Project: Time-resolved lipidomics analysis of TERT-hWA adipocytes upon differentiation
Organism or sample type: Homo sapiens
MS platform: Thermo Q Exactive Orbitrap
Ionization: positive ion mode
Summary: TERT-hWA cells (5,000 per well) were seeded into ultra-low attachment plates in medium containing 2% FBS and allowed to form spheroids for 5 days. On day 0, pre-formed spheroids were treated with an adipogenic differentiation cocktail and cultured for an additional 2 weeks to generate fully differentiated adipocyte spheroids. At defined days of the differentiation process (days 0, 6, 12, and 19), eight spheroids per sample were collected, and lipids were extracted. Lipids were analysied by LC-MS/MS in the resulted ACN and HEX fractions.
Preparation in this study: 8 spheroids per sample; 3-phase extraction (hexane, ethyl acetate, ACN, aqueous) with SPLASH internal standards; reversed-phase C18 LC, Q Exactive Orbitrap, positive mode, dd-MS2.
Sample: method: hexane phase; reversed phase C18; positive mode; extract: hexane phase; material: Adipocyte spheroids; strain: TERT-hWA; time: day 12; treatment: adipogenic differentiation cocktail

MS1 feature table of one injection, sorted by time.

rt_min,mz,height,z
30.61,263.6847,7.2e4,-
30.61,454.2935,4.9e4,-
30.66,415.3168,5.1e4,-
30.66,497.8314,4.8e4,-
30.66,264.8530,4.8e4,-
30.66,538.1454,4.8e4,-
30.66,719.8545,4.2e4,-
30.70,357.9194,7.5e4,-
30.70,278.2693,5.3e4,-
30.70,585.4776,4.2e4,-
30.75,400.2337,7.4e4,-
30.75,311.1845,6.1e4,-
30.75,363.3109,5.4e4,-
30.75,736.5441,4.6e4,-
30.75,300.2170,4.2e4,-
30.79,425.2155,1.0e5,-
30.79,553.1985,5.0e4,-
30.79,272.2225,4.8e4,-
30.79,356.3892,4.6e4,-
30.84,253.1419,8.8e4,-
30.84,334.1864,7.0e4,-
30.88,287.9619,8.1e4,-
30.88,416.3741,5.2e4,-
30.93,385.2354,6.9e4,-
30.93,541.4513,5.6e4,-
30.93,463.1315,5.0e4,-
30.93,488.3957,4.6e4,-
31.02,344.2280,1.2e5,-
31.02,306.9436,8.9e4,-
31.02,477.9061,5.3e4,-
31.02,325.2923,4.5e4,-
31.06,327.1419,8.1e4,-
31.06,524.8348,6.5e4,-
31.06,326.3419,5.4e4,-
31.06,271.1897,5.4e4,-
31.06,421.8887,4.8e4,-
31.10,437.3466,6.0e4,-
31.10,422.2903,5.7e4,-
31.10,470.3338,4.6e4,-
31.10,432.2813,4.6e4,-
